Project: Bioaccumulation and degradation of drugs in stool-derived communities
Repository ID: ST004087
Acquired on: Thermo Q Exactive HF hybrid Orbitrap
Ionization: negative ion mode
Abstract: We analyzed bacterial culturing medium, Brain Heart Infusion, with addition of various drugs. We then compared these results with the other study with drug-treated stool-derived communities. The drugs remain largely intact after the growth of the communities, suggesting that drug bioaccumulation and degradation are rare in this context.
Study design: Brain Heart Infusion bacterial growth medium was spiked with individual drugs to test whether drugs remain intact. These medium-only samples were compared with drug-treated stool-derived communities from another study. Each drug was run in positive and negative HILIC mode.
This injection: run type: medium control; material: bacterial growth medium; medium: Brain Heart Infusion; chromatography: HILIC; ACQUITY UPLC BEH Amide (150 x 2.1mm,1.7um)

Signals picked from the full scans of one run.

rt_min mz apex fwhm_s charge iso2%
1.76 233.103 2.8e5 4 - -
1.76 158.056 2.7e5 3 - -
1.76 303.145 1.7e5 8 - -
1.76 211.061 1.5e5 8 - -
1.76 204.088 1.3e5 3 - -
1.76 637.076 1.1e5 3 - -
1.77 211.072 8.0e5 2 - -
1.77 97.029 6.7e5 3 - -
1.77 181.061 6.0e5 4 - -
1.77 195.043 5.8e5 8 - -
1.77 178.051 5.4e5 3 - -
1.77 116.928 4.4e5 15 - -
1.77 188.092 3.7e5 3 - -
1.77 191.056 3.6e5 5 - -
1.77 148.028 3.5e5 3 - -
1.77 300.055 3.0e5 3 - -
1.77 145.050 2.8e5 6 - -
1.77 172.991 2.7e5 3 - -
1.77 272.169 2.7e5 3 - -
1.77 195.077 2.5e5 4 - -
1.77 194.808 2.5e5 4 - -
1.77 189.076 2.3e5 3 - -
1.77 116.034 2.2e5 12 - -
1.77 193.288 2.2e5 5 - -
1.77 92.026 2.1e5 2 - -
1.77 199.061 2.1e5 3 - -
1.77 360.239 2.1e5 3 - -
1.77 152.071 1.7e5 4 - -
1.77 118.029 1.6e5 5 - -
1.77 213.077 1.4e5 3 - -
1.77 291.200 1.4e5 3 - -
1.77 111.019 1.3e5 23 - -
1.77 325.129 1.3e5 3 - -
1.77 340.979 1.3e5 8 - -
1.77 216.087 1.2e5 3 - -
1.77 150.025 1.2e5 2 - -
1.77 255.026 1.1e5 7 - -
1.77 259.130 1.1e5 5 - -
1.77 201.076 1.0e5 4 - -
1.77 337.981 9.7e4 3 - -
1.77 150.059 9.4e4 5 - -
1.77 123.056 9.3e4 4 - -
1.78 411.081 1.2e6 6 - -
1.78 638.072 1.2e6 6 1 14
1.78 94.994 9.5e5 8 - -
1.78 489.024 7.9e5 5 1 -
1.78 227.056 6.7e5 3 - -
1.78 345.156 4.3e5 6 1 -
1.78 175.024 2.5e5 7 - -
1.78 443.018 2.3e5 8 - -
1.78 177.040 2.0e5 4 - -
1.78 191.092 2.0e5 3 - -
1.78 220.073 1.8e5 3 - -
1.78 171.066 1.8e5 5 - -
1.78 239.056 1.8e5 5 - -
1.78 229.072 1.7e5 4 - -
1.78 169.050 1.6e5 5 - -
1.78 369.155 1.4e5 6 - -
1.78 132.045 1.4e5 2 - -
1.78 267.135 1.4e5 3 - -
1.78 162.982 1.3e5 11 - -
1.78 250.145 1.2e5 2 - -
1.78 177.076 1.2e5 3 - -
1.78 427.055 1.1e5 3 - -
1.78 281.089 1.1e5 4 - -
1.78 226.072 1.0e5 5 - -
1.78 191.997 1.2e6 3 - -
1.78 449.255 7.4e5 3 1 -
1.78 316.997 3.6e5 3 - -
1.78 301.129 3.5e5 3 - -
1.78 234.081 3.2e5 7 - -
1.78 644.309 2.6e5 2 - -
1.79 339.976 8.8e5 6 - -
1.79 474.152 5.5e5 4 1 -
1.79 304.123 4.1e5 2 - -
1.79 163.018 3.4e5 2 - -
1.79 447.141 1.7e5 2 - -
1.79 180.066 1.7e5 3 - -
1.79 446.075 1.4e5 3 - -
1.79 175.002 9.2e4 3 - -
1.80 224.062 1.3e6 6 - -
1.80 252.088 3.9e5 3 - -
1.80 112.073 2.0e5 2 - -
1.80 174.077 2.0e5 5 - -
1.80 380.980 1.5e5 2 - -
1.80 154.000 1.5e5 2 - -
1.80 89.004 1.1e5 9 - -
1.80 98.024 9.9e4 9 - -
1.80 262.033 3.9e5 10 - -
1.80 257.042 3.7e5 3 - -
1.80 436.173 3.3e5 3 1 -
1.80 562.157 2.2e5 4 - -
1.80 357.096 1.9e5 2 - -
1.80 246.008 1.3e5 3 - -
1.80 478.995 1.1e5 2 - -
1.80 135.010 1.1e5 8 - -
1.80 342.119 1.0e5 2 - -
1.80 328.104 9.2e4 4 - -
1.81 308.039 1.2e6 3 1 -
1.81 244.028 8.5e5 3 1 -
